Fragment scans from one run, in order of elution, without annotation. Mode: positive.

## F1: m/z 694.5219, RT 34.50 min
{692.583, 100},
{389.250, 82},
{621.415, 66},
{302.201, 63},
{255.233, 62},
{679.470, 62},
{447.297, 55},
{505.311, 54},
{331.225, 52},
{309.289, 50},
{273.191, 48},
{493.363, 48},
{329.206, 47},
{407.296, 42}

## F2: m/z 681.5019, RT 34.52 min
{429.084, 100},
{667.531, 44},
{663.485, 40},
{679.458, 35},
{117.088, 32},
{664.471, 32},
{385.350, 29},
{541.395, 28},
{287.237, 25},
{666.633, 22},
{342.348, 22},
{355.084, 22},
{678.508, 22},
{386.383, 21}

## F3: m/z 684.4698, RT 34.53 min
{667.537, 100},
{429.085, 65},
{431.082, 41},
{682.592, 36},
{355.065, 34},
{359.027, 34},
{353.203, 30},
{430.081, 29},
{669.554, 28},
{668.552, 22},
{317.248, 21},
{292.225, 20},
{489.078, 18},
{547.461, 18}

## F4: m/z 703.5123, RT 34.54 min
{701.546, 100},
{700.537, 67},
{369.363, 65},
{503.307, 59},
{133.080, 40},
{370.373, 36},
{385.362, 36},
{445.278, 32},
{684.539, 31},
{700.987, 29},
{569.361, 28},
{117.095, 28},
{683.524, 27},
{649.493, 26}

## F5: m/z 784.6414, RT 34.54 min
{283.264, 100},
{284.264, 22},
{341.362, 9},
{369.370, 6},
{311.328, 5},
{769.626, 4},
{335.269, 3},
{284.040, 3},
{133.087, 3},
{285.276, 3}

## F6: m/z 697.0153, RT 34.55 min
{447.297, 100},
{621.416, 39},
{505.328, 37},
{679.456, 35},
{311.291, 34},
{283.267, 34},
{683.515, 30},
{273.190, 29},
{506.334, 29},
{563.374, 28},
{117.090, 27},
{389.263, 27},
{302.208, 27},
{694.638, 23}

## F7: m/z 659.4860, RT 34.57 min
{341.340, 100},
{640.501, 69},
{657.469, 68},
{385.362, 48},
{342.340, 43},
{314.232, 39},
{353.215, 34},
{492.461, 34},
{625.487, 34},
{336.255, 33},
{641.487, 33},
{374.323, 31},
{460.281, 31},
{333.774, 29}

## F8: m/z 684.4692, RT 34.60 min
{429.085, 100},
{307.265, 48},
{667.543, 42},
{430.086, 41},
{299.065, 33},
{341.345, 33},
{419.000, 27},
{682.529, 26},
{343.982, 23},
{681.608, 23},
{287.023, 21},
{475.410, 20},
{385.362, 20},
{456.334, 20}

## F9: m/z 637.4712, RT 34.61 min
{635.551, 100},
{355.264, 62},
{623.514, 57},
{255.232, 48},
{634.526, 48},
{291.216, 32},
{619.608, 32},
{342.329, 31},
{121.069, 28},
{486.843, 27},
{341.355, 25},
{414.651, 25},
{133.069, 24},
{618.435, 23}

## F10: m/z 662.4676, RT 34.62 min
{341.340, 100},
{301.258, 27},
{333.184, 26},
{659.514, 26},
{660.487, 26},
{109.104, 25},
{303.781, 24},
{653.932, 24},
{660.615, 24},
{337.335, 23},
{131.072, 22},
{422.254, 22},
{471.328, 22},
{266.216, 20}

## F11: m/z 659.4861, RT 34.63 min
{657.490, 100},
{314.743, 66},
{385.372, 65},
{656.545, 61},
{309.192, 56},
{459.294, 54},
{641.501, 53},
{276.146, 47},
{551.298, 42},
{341.361, 40},
{639.618, 39},
{355.910, 39},
{283.171, 38},
{317.720, 38}

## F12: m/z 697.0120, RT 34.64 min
{447.290, 100},
{389.239, 66},
{694.600, 51},
{563.381, 42},
{621.405, 38},
{309.274, 36},
{505.333, 36},
{683.526, 35},
{270.706, 32},
{291.220, 31},
{465.346, 28},
{117.091, 28},
{526.215, 25},
{313.198, 25}

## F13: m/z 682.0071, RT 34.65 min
{667.533, 100},
{679.572, 63},
{255.231, 59},
{429.081, 44},
{355.065, 38},
{307.258, 32},
{631.523, 32},
{668.546, 29},
{341.346, 22},
{663.503, 22},
{305.248, 22},
{547.425, 20},
{397.253, 19},
{349.260, 19}

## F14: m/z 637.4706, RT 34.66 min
{635.438, 100},
{623.520, 89},
{618.412, 83},
{358.278, 78},
{133.080, 70},
{265.172, 65},
{385.370, 64},
{311.286, 61},
{341.342, 58},
{629.442, 58},
{634.496, 58},
{386.371, 48},
{336.248, 45},
{254.134, 42}

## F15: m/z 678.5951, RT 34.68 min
{255.231, 100},
{256.237, 45},
{311.298, 20},
{661.581, 19},
{661.428, 17},
{356.293, 15},
{369.421, 14},
{291.218, 14},
{312.322, 12},
{607.375, 12},
{341.340, 11},
{387.315, 11},
{301.271, 11},
{659.504, 10}

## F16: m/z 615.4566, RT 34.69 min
{415.251, 100},
{612.619, 92},
{596.477, 70},
{613.504, 68},
{613.616, 62},
{597.448, 58},
{416.256, 55},
{599.475, 53},
{612.517, 52},
{595.491, 50},
{448.398, 41},
{309.185, 39},
{372.224, 39},
{289.151, 37}

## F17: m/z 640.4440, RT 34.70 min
{638.518, 100},
{638.618, 84},
{314.233, 65},
{341.345, 63},
{623.500, 61},
{342.357, 47},
{336.760, 47},
{627.475, 45},
{265.161, 39},
{297.309, 39},
{453.373, 38},
{623.774, 34},
{613.341, 33},
{283.168, 32}

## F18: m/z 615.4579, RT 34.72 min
{415.263, 100},
{341.351, 74},
{613.562, 68},
{596.466, 65},
{385.348, 60},
{595.464, 58},
{298.167, 57},
{612.506, 56},
{557.446, 54},
{353.216, 47},
{597.456, 45},
{613.436, 38},
{416.254, 36},
{354.224, 35}

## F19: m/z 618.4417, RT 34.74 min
{377.208, 100},
{616.583, 82},
{358.263, 44},
{591.358, 33},
{440.125, 32},
{133.084, 29},
{474.331, 29},
{380.449, 28},
{385.361, 28},
{586.456, 28},
{573.328, 27},
{570.369, 27},
{609.362, 27},
{292.075, 25}

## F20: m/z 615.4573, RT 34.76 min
{615.452, 100},
{341.333, 63},
{309.185, 59},
{415.243, 59},
{613.404, 41},
{371.217, 32},
{596.498, 31},
{609.417, 31},
{485.320, 29},
{290.752, 25},
{459.268, 24},
{558.442, 22},
{303.240, 22},
{613.614, 22}

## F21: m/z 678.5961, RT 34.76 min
{678.590, 100},
{255.230, 30},
{256.230, 12},
{301.275, 5},
{341.336, 4},
{369.375, 3},
{388.309, 2},
{676.477, 2},
{356.279, 2},
{377.828, 2},
{661.550, 2},
{675.663, 2},
{342.291, 2},
{107.074, 2}

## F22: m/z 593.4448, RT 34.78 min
{591.388, 100},
{579.479, 60},
{377.216, 59},
{591.535, 58},
{421.224, 38},
{341.357, 36},
{327.212, 33},
{397.219, 26},
{590.566, 26},
{131.067, 25},
{157.102, 25},
{296.684, 24},
{299.118, 23},
{590.415, 22}

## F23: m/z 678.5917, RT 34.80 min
{678.587, 100},
{255.232, 35},
{256.237, 7},
{493.370, 6},
{369.356, 3},
{663.461, 2},
{662.531, 2},
{283.252, 2},
{361.281, 2},
{661.528, 2},
{387.300, 2},
{676.576, 2},
{301.271, 2},
{675.885, 2}

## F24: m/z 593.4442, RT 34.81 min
{341.335, 100},
{385.359, 75},
{579.495, 74},
{327.200, 56},
{590.426, 56},
{458.804, 43},
{591.517, 40},
{479.412, 38},
{107.092, 37},
{290.199, 37},
{333.182, 37},
{503.506, 36},
{345.206, 35},
{328.206, 35}

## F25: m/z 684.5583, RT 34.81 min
{429.094, 100},
{667.543, 62},
{299.063, 49},
{431.076, 48},
{455.318, 45},
{668.529, 44},
{355.062, 37},
{681.580, 35},
{101.060, 34},
{359.051, 31},
{682.602, 29},
{430.081, 27},
{102.123, 26},
{356.062, 25}

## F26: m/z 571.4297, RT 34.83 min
{571.427, 100},
{371.231, 68},
{569.487, 49},
{553.410, 37},
{569.355, 34},
{563.922, 26},
{65.081, 26},
{428.271, 25},
{299.233, 25},
{568.634, 23},
{415.266, 22},
{419.221, 22},
{512.512, 21},
{439.248, 21}

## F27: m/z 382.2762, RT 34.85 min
{382.281, 100},
{380.317, 7},
{126.048, 6},
{128.028, 5},
{324.264, 4},
{272.140, 4},
{339.146, 3},
{295.166, 3},
{380.145, 3},
{363.337, 3},
{336.325, 3},
{340.344, 3},
{314.225, 3},
{296.126, 2}

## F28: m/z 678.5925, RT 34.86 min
{255.230, 100},
{256.237, 18},
{387.301, 12},
{661.549, 10},
{493.368, 9},
{662.548, 7},
{676.659, 4},
{255.965, 4},
{299.257, 4},
{301.272, 4},
{285.257, 4},
{333.173, 4},
{675.460, 3},
{325.262, 3}

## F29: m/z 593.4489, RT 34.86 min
{591.369, 100},
{579.485, 88},
{590.572, 85},
{591.549, 80},
{385.299, 74},
{133.083, 71},
{109.100, 49},
{311.195, 48},
{393.922, 47},
{590.413, 46},
{151.092, 42},
{265.181, 42},
{135.108, 40},
{309.187, 37}

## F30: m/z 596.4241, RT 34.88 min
{594.590, 100},
{579.490, 49},
{529.356, 22},
{284.104, 19},
{303.249, 17},
{117.086, 15},
{341.343, 15},
{377.225, 15},
{107.098, 14},
{385.375, 14},
{455.354, 13},
{569.316, 13},
{311.241, 13},
{272.240, 13}

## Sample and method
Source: Streptomyces
Acquired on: GCT
Study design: Streptomyces isolates were obtained from marine sponges around an island and profiled by mass spectrometry. The runs are four different isolates without replicates or a designed comparison.
Setting: marine sponge-associated
Material: bacterial culture isolated from marine sponge
Study: Streptomyces from around Sabang island
